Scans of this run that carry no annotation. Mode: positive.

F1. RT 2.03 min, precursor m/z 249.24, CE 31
72.16 41
79.13 16
81.09 128
82.20 13
85.10 242
94.32 14
95.13 175
96.22 13
109.16 49
113.18 233
114.05 20
119.11 21
121.08 61
122.16 158
123.18 21
135.16 13
137.16 999
138.25 84
148.24 41
153.21 40
161.19 34
164.22 12
165.25 20
176.16 51
178.20 386
179.17 68
180.09 14
193.17 40
204.30 12
207.13 13
220.07 47
221.20 167
222.20 20
230.12 23
231.31 21
249.20 217

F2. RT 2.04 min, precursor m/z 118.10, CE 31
72.09 999

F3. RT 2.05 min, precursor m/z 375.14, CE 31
223.08 64
314.37 10
340.18 621
356.99 204
358.02 999

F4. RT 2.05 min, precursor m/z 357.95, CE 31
137.20 29
154.20 33
196.15 999
269.10 11
339.24 18
340.19 137
341.32 11
349.57 15

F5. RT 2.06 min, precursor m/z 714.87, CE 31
217.15 72
327.26 102
356.25 710
357.97 999
358.70 72
414.29 72
425.05 99
477.28 88
539.57 113
542.29 67
543.26 71
547.28 175
549.88 120
552.43 122
558.15 102
578.28 202
579.40 115
584.19 90
603.27 222
612.62 328
613.30 86
631.10 672
640.72 132
646.20 370
659.29 58
665.70 351
671.55 78
672.27 92
678.12 129
690.64 216
695.25 501
696.56 327
697.41 295
699.13 186
705.40 77
706.63 256

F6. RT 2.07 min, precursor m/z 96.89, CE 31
55.31 157
68.18 124
69.05 999
79.21 739

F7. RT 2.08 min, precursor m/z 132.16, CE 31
86.22 999

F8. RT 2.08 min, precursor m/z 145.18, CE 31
85.13 999
86.11 62
99.09 36
103.13 43
127.06 509

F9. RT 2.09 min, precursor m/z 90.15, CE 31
61.24 225
62.15 361
72.13 999
73.15 92
90.22 20

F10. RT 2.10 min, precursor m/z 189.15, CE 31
132.17 199
143.13 999
171.00 571

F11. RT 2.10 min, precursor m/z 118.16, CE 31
72.11 999

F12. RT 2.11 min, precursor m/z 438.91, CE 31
135.09 29
152.09 329
153.19 23
156.09 10
176.18 16
194.18 25
206.07 13
223.13 999
224.08 109
225.07 13
355.85 33
360.84 38
361.90 14
369.95 19
405.56 14
410.34 12

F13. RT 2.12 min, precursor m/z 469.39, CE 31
156.26 21
157.18 622
158.25 61
185.06 999
186.10 107
211.23 28
235.16 31
249.17 18
255.58 35
256.23 77
257.34 61
275.27 23
280.87 44
338.54 18
339.47 17
345.05 17
347.93 31
391.40 20
394.34 17
405.18 17
417.21 31
419.16 55
422.59 20
423.59 47
435.99 38
439.27 22
445.84 16
447.99 76
449.01 21
450.24 77
451.47 223
452.34 40
454.12 67
455.91 27
460.14 25
460.95 48

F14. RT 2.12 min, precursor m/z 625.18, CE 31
185.04 29
256.11 68
275.22 53
348.21 25
391.23 78
392.16 23
406.33 31
419.09 123
420.16 35
486.15 45
494.52 42
503.32 352
503.93 273
505.00 35
532.19 94
540.30 175
557.66 34
558.50 32
559.38 35
563.94 999
571.98 179
572.86 27
579.69 100
594.08 23
599.41 32
600.56 39
601.48 63
602.17 40
603.26 23
604.35 33
605.29 29
607.56 293
608.53 37
610.10 68
613.22 27
613.97 77

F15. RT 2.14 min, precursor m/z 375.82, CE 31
136.11 60
156.08 170
157.13 990
158.22 81
185.03 999
186.00 75
207.07 337
208.21 59
209.10 33
235.07 505
235.97 64
242.09 38
252.80 239
253.70 46
256.11 155
257.07 34
266.43 49
271.39 131
280.24 244
317.01 25
320.09 34
330.72 110
331.91 136
332.76 30
334.78 87
336.33 189
337.46 44
340.15 51
347.94 34
357.44 29
358.17 117
359.05 28
361.42 70
363.65 46
364.65 89
365.43 47

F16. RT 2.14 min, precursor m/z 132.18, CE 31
86.15 999

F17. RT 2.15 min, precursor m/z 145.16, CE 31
85.12 999
86.17 61
99.12 42
103.19 50
127.05 515

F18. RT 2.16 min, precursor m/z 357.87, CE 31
196.22 999
209.16 132
217.18 103
243.21 91
245.18 102
257.20 121
258.19 75
268.13 101
269.16 485
273.26 101
274.39 84
288.41 92
297.28 137
298.25 217
299.24 147
301.26 494
302.37 128
310.94 91
311.67 93
313.21 139
314.28 147
315.25 126
321.06 83
323.25 154
326.12 100
329.30 99
335.00 111
339.17 447
340.19 461
341.40 83
342.20 80
343.18 197
344.52 74
348.08 268
348.79 135
349.50 241

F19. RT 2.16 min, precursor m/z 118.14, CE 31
72.11 999

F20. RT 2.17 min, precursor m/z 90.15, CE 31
61.19 184
62.09 482
72.05 999
73.12 98
90.19 49

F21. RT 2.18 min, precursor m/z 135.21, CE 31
89.25 999
107.16 21

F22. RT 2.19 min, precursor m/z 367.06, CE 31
229.16 117
271.19 38
331.19 112
349.12 999

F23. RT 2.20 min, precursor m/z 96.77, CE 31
55.24 175
67.11 75
69.03 999
79.11 481
97.12 92

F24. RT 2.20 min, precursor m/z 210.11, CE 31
191.09 295
192.15 999
193.12 452

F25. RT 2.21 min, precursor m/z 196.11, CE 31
137.09 442
138.18 14
154.06 999
155.12 20
164.05 36
179.07 59

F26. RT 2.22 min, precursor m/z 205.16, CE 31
188.08 999

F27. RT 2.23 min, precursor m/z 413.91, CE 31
146.19 31
150.16 16
188.11 349
191.12 60
192.16 188
193.15 86
205.10 999
206.10 16
209.24 88
210.10 994

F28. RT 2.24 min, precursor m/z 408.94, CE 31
146.17 17
188.11 228
205.19 999

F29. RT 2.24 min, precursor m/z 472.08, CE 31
135.11 21
152.09 297
153.05 21
156.08 13
176.13 13
194.17 25
205.07 12
206.11 19
223.11 999
224.18 125
225.17 15
267.07 12
353.73 17
378.42 13
396.22 10
410.43 12
411.11 16
419.48 24
453.46 23
454.26 27
455.26 13
456.08 11
459.93 26

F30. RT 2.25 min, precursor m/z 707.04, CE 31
223.10 280
224.10 29
524.23 12
587.02 56
595.88 999
596.53 669
597.59 12
653.41 19
688.81 13
689.46 61
690.49 25
697.15 12
698.01 17

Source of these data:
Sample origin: Rattus norvegicus
Acquired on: Thermo Q Exactive Orbitrap
Method: positive mode, reversed phase C18-PFP
Material: brain tissue
Sample: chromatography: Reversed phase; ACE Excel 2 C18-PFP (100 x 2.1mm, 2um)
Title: Cocaine administration and withdrawal
